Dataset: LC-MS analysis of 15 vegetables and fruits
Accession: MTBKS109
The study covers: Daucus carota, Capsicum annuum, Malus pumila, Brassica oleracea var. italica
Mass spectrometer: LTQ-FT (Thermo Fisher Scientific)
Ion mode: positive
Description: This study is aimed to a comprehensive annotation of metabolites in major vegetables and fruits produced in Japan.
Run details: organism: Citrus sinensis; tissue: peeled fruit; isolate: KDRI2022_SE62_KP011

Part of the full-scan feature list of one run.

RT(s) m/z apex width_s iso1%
3547 266.233 8.1e3 38 -
3557 481.206 3.7e4 16 -
3560 311.221 3.0e4 18 -
3560 351.213 2.9e4 15 -
3560 293.210 2.8e4 18 -
3560 346.258 2.8e4 18 -
3560 685.306 2.0e4 12 -
3560 397.232 1.2e4 29 -
3563 751.769 1.0e4 39 -
3566 661.268 1.8e4 16 -
3566 239.212 6.0e3 44 -
3569 639.285 1.1e5 16 29
3580 673.220 4.0e4 60 -
3580 697.174 1.9e4 26 -
3580 677.286 9.8e3 19 -
3584 478.337 9.2e4 16 -
3584 627.263 2.2e4 16 -
3584 846.068 1.2e4 80 -
3588 393.102 6.3e4 23 -
3588 603.225 3.3e4 16 -
3588 307.102 9.0e3 35 -
3592 598.269 6.3e4 19 -
3592 1382.100 1.1e4 47 -
3592 611.201 7.3e3 34 -
3596 629.277 1.6e4 15 -
3607 325.212 8.6e3 89 -
3618 726.379 2.2e4 14 -
3618 748.643 2.0e4 87 -
3618 627.263 1.7e4 50 -
3618 491.118 1.5e4 68 -
3618 1122.352 1.0e4 43 -
3618 253.085 6.9e3 23 -
3622 704.397 6.0e4 18 -
3626 763.279 1.0e5 18 41
3626 515.226 9.3e4 18 -
3626 798.316 8.2e4 18 34
3626 803.271 3.7e4 18 -
3626 819.248 2.6e4 16 -
3626 562.070 1.2e4 35 -
3629 478.337 1.2e5 15 30
